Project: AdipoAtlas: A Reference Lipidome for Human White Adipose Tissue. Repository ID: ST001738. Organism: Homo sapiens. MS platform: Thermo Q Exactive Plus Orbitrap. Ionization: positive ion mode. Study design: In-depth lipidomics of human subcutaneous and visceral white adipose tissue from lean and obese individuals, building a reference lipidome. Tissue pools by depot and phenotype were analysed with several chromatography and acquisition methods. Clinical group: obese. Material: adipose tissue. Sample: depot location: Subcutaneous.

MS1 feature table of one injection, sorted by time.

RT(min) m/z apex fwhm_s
4.59 327.207 1.1e6 8
4.59 207.186 4.7e5 6
4.59 214.095 4.1e5 6
4.59 162.005 3.3e5 119
4.59 285.290 1.7e6 6
4.59 798.469 2.1e5 48
4.60 699.931 3.7e5 45
4.61 167.048 7.6e5 127
4.61 151.098 5.0e5 5
4.61 179.978 3.7e5 185
4.61 174.957 3.4e5 108
4.62 214.084 4.4e5 12
4.63 402.358 1.9e6 6
4.65 218.010 1.2e6 106
4.65 162.969 1.2e6 194
4.65 283.213 2.8e5 8
4.65 297.942 3.4e5 115
4.66 202.000 1.2e6 185
4.66 326.181 5.4e5 7
4.66 282.014 4.4e5 98
4.66 198.997 3.1e5 13
4.66 240.028 2.1e5 32
4.67 712.472 4.1e5 39
4.67 165.114 3.0e5 5
4.67 331.136 2.5e5 7
4.68 235.012 5.3e5 104
4.68 201.976 3.4e5 106
4.69 202.994 2.3e6 194
4.69 203.996 9.5e5 126
4.69 166.052 6.5e5 130
4.69 184.003 4.1e5 71
4.69 322.956 3.7e5 104
4.69 434.759 3.6e5 18
4.69 222.055 3.2e5 5
4.69 317.959 3.0e5 106
4.69 316.002 2.9e5 93
4.69 394.270 2.5e5 10
4.69 356.990 2.2e5 9
4.70 698.456 1.1e6 47
4.70 320.958 8.2e5 99
4.70 297.991 7.5e5 103
4.70 300.024 4.1e5 104
4.70 760.505 2.8e5 26
4.70 175.955 2.6e5 63
4.70 353.084 2.4e5 116
4.71 205.994 4.7e5 112
4.72 158.978 9.7e5 20
4.73 282.191 5.6e5 5
4.74 214.085 3.9e5 3
4.75 214.085 3.9e5 12
4.76 334.972 2.1e5 81
4.77 612.432 5.4e5 7
4.78 203.070 4.2e5 113
4.78 214.095 3.9e5 6
4.78 399.738 3.5e5 40
4.78 393.250 2.7e5 11
4.79 357.988 2.6e5 37
4.80 455.260 9.1e5 12
4.80 408.251 8.3e5 48
4.80 315.964 6.3e5 115
4.80 184.062 5.4e5 119
4.80 747.497 5.1e5 39
4.80 445.750 4.9e5 21
4.80 784.489 4.7e5 12
4.80 403.739 4.2e5 13
4.80 537.274 3.7e5 7
4.80 868.511 3.3e5 19
4.80 683.437 2.5e5 34
4.81 175.001 2.6e5 19
4.82 151.098 7.8e5 6
4.82 153.113 6.1e5 6
4.82 392.748 5.5e5 15
4.82 515.292 4.8e5 12
4.82 214.084 4.6e5 10
4.82 192.124 2.9e5 7
4.83 700.432 3.3e5 41
4.83 198.997 2.6e5 28
4.83 435.261 2.2e5 11
4.84 256.964 4.2e5 110
4.84 191.980 2.9e5 123
4.85 217.089 4.1e5 47
4.85 664.115 2.4e5 13
4.85 183.076 3.7e5 29
4.85 408.753 3.1e5 47
4.85 532.315 2.6e5 46
4.86 361.244 1.1e6 14
4.86 444.275 1.0e6 20
4.86 733.983 8.8e5 46
4.86 302.196 6.6e5 15
4.86 240.065 2.6e5 11
4.90 584.400 1.8e6 7
4.90 362.248 2.4e5 13
4.91 217.050 1.6e6 10
4.91 214.095 4.0e5 8
4.91 198.997 2.3e5 12
4.92 719.967 2.3e6 48
4.92 733.481 1.1e6 42
4.92 589.356 3.0e5 7
4.92 173.140 2.4e5 5
4.92 199.006 2.3e5 11
